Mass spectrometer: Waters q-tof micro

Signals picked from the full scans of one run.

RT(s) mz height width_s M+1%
32 239.106 6.8e3 2 -
33 90.055 2.3e3 1 -
33 116.071 1.1e4 5 7
33 258.110 6.2e3 3 9
33 241.155 3.7e3 3 -
33 173.081 2.2e3 3 -
33 204.124 2.0e3 2 -
33 162.113 8.7e3 3 -
33 280.092 3.3e3 2 -
34 144.048 3.0e3 2 -
34 140.069 2.4e3 1 -
34 122.071 7.3e3 2 -
34 146.118 3.3e3 4 -
34 85.028 2.5e3 2 -
34 265.112 1.8e3 2 -
34 681.275 1.8e3 1 54
34 160.134 1.8e3 3 -
34 156.042 2.2e3 2 -
34 160.035 2.0e3 2 -
34 305.159 1.5e3 1 -
34 247.172 3.4e3 3 15
34 321.131 2.9e3 2 -
34 283.175 2.0e3 3 -
34 365.158 1.8e3 2 -
34 136.062 1.7e3 3 -
34 731.267 1.3e3 2 -
34 260.186 5.9e3 3 15
34 187.097 3.7e3 3 13
34 131.118 2.3e3 3 -
34 176.066 2.2e3 2 -
34 261.131 2.0e3 3 -
34 202.179 1.9e3 3 -
34 192.174 1.9e3 2 -
34 133.086 1.9e3 4 -
34 730.263 1.8e3 2 48
34 176.009 1.6e3 3 -
34 738.254 1.3e3 1 -
35 277.104 2.3e3 2 13
35 239.149 2.3e3 3 -
35 170.081 2.1e3 3 -
35 86.096 1.6e3 1 -
35 298.098 1.5e3 3 -
35 296.068 2.5e3 3 -
35 192.041 1.9e3 2 -
35 152.071 2.8e3 3 -
35 132.102 2.4e3 4 -
35 188.070 1.5e3 4 -
35 192.039 1.4e3 2 -
35 130.087 1.4e3 2 -
36 288.218 1.6e3 3 -
36 226.180 1.6e3 3 -
37 302.196 1.7e3 4 -
37 120.081 4.1e3 4 -
37 485.358 4.9e3 3 31
37 243.183 2.1e3 3 28
38 250.178 4.0e3 3 23
38 175.148 2.6e3 3 -
39 228.196 2.3e3 4 -
39 193.158 1.5e3 3 -
39 186.222 1.7e3 4 -
39 439.173 1.4e3 2 -
40 401.217 2.2e3 3 -
41 376.260 3.2e3 3 30
41 460.268 2.1e3 3 -
41 385.774 1.4e3 3 -
42 119.086 1.6e3 3 -
42 415.213 4.3e3 3 -
42 384.772 1.1e4 3 61
43 120.086 3.2e3 2 -
45 240.232 2.2e3 4 -
46 478.322 3.9e3 4 46
46 280.137 2.8e3 2 19
47 386.161 2.5e3 2 -
47 480.353 2.0e3 3 -
48 452.322 1.0e4 3 28
48 317.196 7.1e3 3 20
48 435.295 5.7e3 3 24
48 305.303 3.1e3 3 -
48 457.277 1.7e3 3 -
50 305.307 1.6e3 2 -
51 214.253 5.8e3 3 -
51 274.275 1.8e3 2 -
51 711.353 1.6e3 2 -
51 653.299 2.2e3 2 -
51 526.862 1.3e3 5 39
51 691.256 5.9e3 3 38
51 670.326 5.4e3 3 34
51 675.282 1.4e3 3 47
52 698.357 2.1e3 3 -
52 526.362 2.4e3 5 22
52 692.261 1.8e3 2 -
52 468.387 1.4e3 3 -
52 372.312 4.1e3 3 25
55 398.327 1.0e4 4 -
55 301.141 5.4e3 4 -
56 399.330 2.8e3 3 -
56 150.027 2.2e3 3 -
56 544.339 1.4e3 3 -
56 448.341 3.3e3 4 38
56 448.343 3.7e3 3 34
